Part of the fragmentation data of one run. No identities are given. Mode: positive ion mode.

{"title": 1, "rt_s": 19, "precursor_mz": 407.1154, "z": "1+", "m_z": [74.097,100.076,186.076,195.056,196.064,212.059,212.102,218.233,303.312], "abundance": [2.6,8.7,2.6,3.8,100.0,75.1,4.0,18.7,3.9]}

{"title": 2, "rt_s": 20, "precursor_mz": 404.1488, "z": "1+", "m_z": [78.007,150.055,189.063,191.082,196.064,208.109,209.092,218.045,219.036,303.327], "abundance": [1.7,26.0,1.7,8.9,21.5,1.5,100.0,2.5,9.8,2.7]}

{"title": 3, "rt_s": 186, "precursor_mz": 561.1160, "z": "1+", "m_z": [219.077,219.103,277.047,303.314,307.057], "abundance": [14.5,9.6,49.4,5.7,100.0]}

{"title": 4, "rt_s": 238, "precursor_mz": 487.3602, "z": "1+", "m_z": [74.097,219.075,219.100,268.239,303.340,487.361], "abundance": [48.8,8.6,15.6,4.8,8.0,100.0]}

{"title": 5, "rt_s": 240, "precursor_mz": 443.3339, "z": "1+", "m_z": [51.969,95.022,189.863,219.234,303.325,443.332], "abundance": [2.6,2.7,2.6,15.1,3.3,100.0]}

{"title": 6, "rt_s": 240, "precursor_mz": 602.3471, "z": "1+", "m_z": [55.935,71.930,71.969,72.938,73.946,90.948,123.946,128.964,143.985,144.958,146.973,241.051,245.046,256.076,258.055,259.063,261.858,273.079,276.065,281.327,284.143,288.817,290.079,292.117,293.119,302.153,303.326,310.122,311.129,328.141,329.141,346.144], "abundance": [18.6,10.6,6.8,10.9,5.9,10.5,6.5,6.5,6.1,6.5,7.4,13.4,6.7,6.8,43.6,66.2,5.5,16.9,60.5,6.0,23.0,7.0,8.4,8.8,38.7,14.1,12.1,30.2,12.7,12.2,100.0,14.2]}

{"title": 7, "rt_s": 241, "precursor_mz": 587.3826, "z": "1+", "m_z": [171.831,219.107,241.111,243.089,277.146,295.157,303.335,313.127,313.168,313.208,331.178,331.223,332.966,587.377], "abundance": [2.7,16.1,3.8,5.4,3.6,13.0,5.2,4.7,78.1,6.2,100.0,4.5,2.9,9.1]}

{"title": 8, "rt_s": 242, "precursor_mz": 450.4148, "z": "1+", "m_z": [56.009,57.070,74.097,146.136,170.968,219.166,219.192,377.898,418.826], "abundance": [4.5,10.0,100.0,4.4,4.2,10.6,12.4,5.0,4.6]}

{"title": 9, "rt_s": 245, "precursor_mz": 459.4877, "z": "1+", "m_z": [57.070,58.066,62.061,74.097,212.236,218.898,225.915,230.247,313.845], "abundance": [2.8,19.0,3.4,8.3,1.7,10.8,2.0,100.0,1.9]}

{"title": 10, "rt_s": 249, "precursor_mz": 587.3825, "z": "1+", "m_z": [88.075,113.958,152.158,219.085,219.111,295.158,303.337,313.168,331.179,354.195,502.849,519.698,548.285,587.382], "abundance": [4.5,2.8,2.9,6.2,10.3,7.8,4.5,49.9,100.0,3.2,2.9,3.0,2.9,5.1]}

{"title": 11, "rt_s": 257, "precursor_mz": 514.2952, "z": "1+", "m_z": [55.935,71.930,71.934,72.938,73.946,89.940,90.948,128.963,129.971,146.974,147.981,151.977,155.987,165.971,173.999,213.984,218.077,219.240,228.045,245.047,251.073,255.068,259.062,264.080,265.087,266.096,267.104,269.084,284.107,285.114,298.085,337.294,439.212,457.221,471.803], "abundance": [19.5,6.4,4.0,11.9,4.5,4.1,10.2,4.7,4.2,3.5,5.6,11.9,8.6,4.7,3.4,3.4,4.3,20.7,4.4,34.3,9.2,9.0,14.5,5.7,5.5,100.0,30.5,10.0,48.7,56.5,8.4,3.3,14.4,10.5,3.9]}

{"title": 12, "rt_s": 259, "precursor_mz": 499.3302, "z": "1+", "m_z": [57.070,74.097,75.007,142.938,219.077,219.103,251.132,269.142,287.152,292.157,303.341,305.163,499.331], "abundance": [1.5,7.1,1.3,3.9,3.8,5.5,12.3,100.0,86.8,3.0,1.7,15.4,6.4]}

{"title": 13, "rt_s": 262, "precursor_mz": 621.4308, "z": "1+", "m_z": [137.013,218.215,303.329,333.164,333.200,351.162,440.656,497.674], "abundance": [4.0,40.4,10.0,4.1,100.0,4.7,5.4,4.9]}

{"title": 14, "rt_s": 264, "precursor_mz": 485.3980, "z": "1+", "m_z": [57.071,74.097,122.135,159.823,212.249,219.056,219.082,303.333,452.232], "abundance": [10.6,100.0,3.7,4.0,3.5,11.6,10.3,5.1,3.7]}

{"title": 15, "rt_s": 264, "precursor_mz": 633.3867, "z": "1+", "m_z": [74.096,131.000,158.995,170.997,173.011,174.990,177.006,189.005,191.021,199.025,201.042,203.021,213.042,215.057,219.083,219.110,229.037,230.044,255.089,257.106,262.034,273.063,273.101,275.077,297.136,301.095,303.325,325.132,341.126,343.140,345.157,345.201,359.134,361.151,363.168,386.185], "abundance": [3.6,5.1,6.8,3.4,9.5,12.9,8.9,30.0,4.6,4.9,11.5,4.8,4.9,4.2,7.6,11.3,7.6,10.6,4.0,3.9,8.7,3.7,5.0,3.9,4.5,9.5,5.5,3.7,8.4,24.4,100.0,6.8,3.7,44.5,78.8,7.9]}

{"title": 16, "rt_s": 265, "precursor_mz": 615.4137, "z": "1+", "m_z": [110.129,111.039,209.059,268.859,285.175,291.160,303.305,303.345,309.171,327.137,327.184,344.159,345.194,345.245,345.266,346.753,363.209,368.210,615.417], "abundance": [1.5,1.4,1.6,1.5,1.8,2.1,2.7,3.4,10.7,2.3,58.7,1.8,100.0,2.0,2.0,1.6,1.6,2.6,6.3]}

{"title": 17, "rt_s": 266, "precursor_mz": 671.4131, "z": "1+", "m_z": [55.007,64.043,82.942,131.075,142.939,219.050,219.076,220.211,303.313,309.203,322.964,383.183,385.179,463.908,561.986], "abundance": [2.9,2.8,2.8,3.4,18.2,14.1,7.1,3.2,4.5,5.3,3.0,100.0,20.4,3.6,3.3]}

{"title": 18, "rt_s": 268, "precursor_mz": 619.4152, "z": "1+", "m_z": [63.971,137.997,219.108,303.322,331.185,333.200], "abundance": [4.0,4.1,15.9,6.7,100.0,50.6]}

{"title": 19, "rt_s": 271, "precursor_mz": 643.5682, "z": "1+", "m_z": [58.066,91.055,212.237,304.299], "abundance": [10.6,29.1,19.0,100.0]}

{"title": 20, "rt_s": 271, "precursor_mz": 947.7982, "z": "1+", "m_z": [76.072,91.055,212.237,218.245,304.299,305.303,306.306], "abundance": [1.0,31.9,20.8,2.3,100.0,4.7,1.2]}

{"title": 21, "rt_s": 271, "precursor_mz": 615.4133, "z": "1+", "m_z": [56.003,61.012,106.961,219.085,249.097,257.127,260.842,303.317,303.351,309.171,327.184,345.146,345.194,454.908,615.411], "abundance": [2.7,3.0,2.9,15.7,2.8,2.5,2.9,4.4,3.2,9.7,77.5,3.0,100.0,3.0,9.9]}

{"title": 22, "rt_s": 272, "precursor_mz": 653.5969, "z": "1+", "m_z": [58.066,76.072,91.055,212.237,304.299], "abundance": [11.5,1.0,30.3,19.9,100.0]}

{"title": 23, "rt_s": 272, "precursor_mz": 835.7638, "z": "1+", "m_z": [58.066,76.073,91.055,212.237,303.307,303.344,304.300,304.331], "abundance": [9.9,1.0,27.6,20.5,1.8,2.1,100.0,1.3]}

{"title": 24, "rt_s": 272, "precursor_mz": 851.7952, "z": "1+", "m_z": [91.055,92.059,130.072,212.237,219.065,219.090,303.340,304.299,305.302,306.306,471.780,704.293], "abundance": [29.7,2.8,1.9,21.7,9.1,3.9,4.1,100.0,23.9,6.1,2.3,2.7]}

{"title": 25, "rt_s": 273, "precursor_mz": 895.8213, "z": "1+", "m_z": [91.055,212.237,304.299,305.304], "abundance": [25.4,16.9,100.0,1.1]}

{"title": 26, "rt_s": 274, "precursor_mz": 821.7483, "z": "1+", "m_z": [58.066,76.073,91.055,107.061,138.017,212.237,218.205,294.160,303.314,304.300], "abundance": [12.1,1.0,28.5,1.2,1.1,15.6,8.0,1.1,2.1,100.0]}

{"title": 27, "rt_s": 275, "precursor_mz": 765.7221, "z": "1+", "m_z": [58.066,76.073,91.055,212.237,218.762,304.300], "abundance": [8.6,1.3,26.7,19.2,4.0,100.0]}

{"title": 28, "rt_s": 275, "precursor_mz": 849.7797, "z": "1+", "m_z": [70.969,91.055,212.237,303.321,304.299,305.302,306.308,485.662,602.108,829.192], "abundance": [2.2,26.7,14.8,6.8,100.0,11.8,2.9,2.0,2.2,2.4]}

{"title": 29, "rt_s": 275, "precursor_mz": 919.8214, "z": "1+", "m_z": [91.055,150.162,212.237,219.070,304.300,304.331,594.888,870.303], "abundance": [25.5,1.8,13.5,9.9,100.0,1.4,1.9,2.0]}

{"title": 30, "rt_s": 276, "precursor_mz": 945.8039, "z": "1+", "m_z": [76.073,91.055,212.237,303.329,304.299], "abundance": [1.2,25.8,19.1,1.9,100.0]}

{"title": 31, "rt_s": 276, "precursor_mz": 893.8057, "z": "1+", "m_z": [91.055,212.237,236.108,273.904,303.336,304.299,305.302,527.239], "abundance": [23.2,15.9,1.1,1.2,2.8,100.0,2.8,1.4]}

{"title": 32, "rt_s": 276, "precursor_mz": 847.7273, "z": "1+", "m_z": [65.097,91.055,212.237,219.062,219.087,221.050,303.315,303.350,304.260,304.299,318.927,367.302,684.347], "abundance": [2.5,27.0,18.0,14.4,5.8,3.2,3.2,3.0,5.6,100.0,3.0,2.7,3.1]}

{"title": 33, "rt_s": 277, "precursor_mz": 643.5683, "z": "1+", "m_z": [58.066,91.055,212.237,219.059,304.299], "abundance": [9.9,27.3,19.1,1.8,100.0]}

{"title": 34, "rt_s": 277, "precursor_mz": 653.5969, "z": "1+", "m_z": [58.066,76.072,91.055,212.237,304.299], "abundance": [11.5,1.1,33.1,21.1,100.0]}

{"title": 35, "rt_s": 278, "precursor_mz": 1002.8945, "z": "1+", "m_z": [91.055,138.898,212.237,303.340,304.299,460.679,465.729,490.059], "abundance": [16.0,5.1,13.7,8.7,100.0,5.5,5.7,5.2]}

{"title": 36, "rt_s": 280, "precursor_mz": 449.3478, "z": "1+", "m_z": [57.071,74.097,94.061,209.128,275.176,292.201,293.185,302.186,358.247,376.259,376.303,449.349], "abundance": [10.4,89.1,1.0,3.0,1.1,2.6,4.0,6.9,1.3,100.0,1.5,2.6]}

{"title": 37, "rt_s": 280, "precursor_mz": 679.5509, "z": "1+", "m_z": [58.066,91.055,212.237,219.058,304.299], "abundance": [11.0,31.6,16.4,2.5,100.0]}

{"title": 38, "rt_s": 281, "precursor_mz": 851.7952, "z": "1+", "m_z": [76.072,91.055,212.237,304.299], "abundance": [1.0,26.2,17.8,100.0]}

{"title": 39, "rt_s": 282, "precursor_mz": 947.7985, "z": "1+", "m_z": [91.055,212.237,218.216,304.299,305.302,306.306], "abundance": [30.1,19.7,2.6,100.0,5.9,1.4]}

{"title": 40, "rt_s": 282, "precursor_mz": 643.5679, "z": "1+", "m_z": [58.066,76.072,91.055,212.237,304.299,304.331], "abundance": [10.6,1.1,28.1,18.7,100.0,1.1]}

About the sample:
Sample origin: Streptomyces sp.
MS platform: Q Exactive HF
Study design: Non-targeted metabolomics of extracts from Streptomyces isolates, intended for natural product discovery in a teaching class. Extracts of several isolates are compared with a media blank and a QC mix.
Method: high mass range acquisition
Data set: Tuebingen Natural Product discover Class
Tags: Natural compounds, Streptomyces
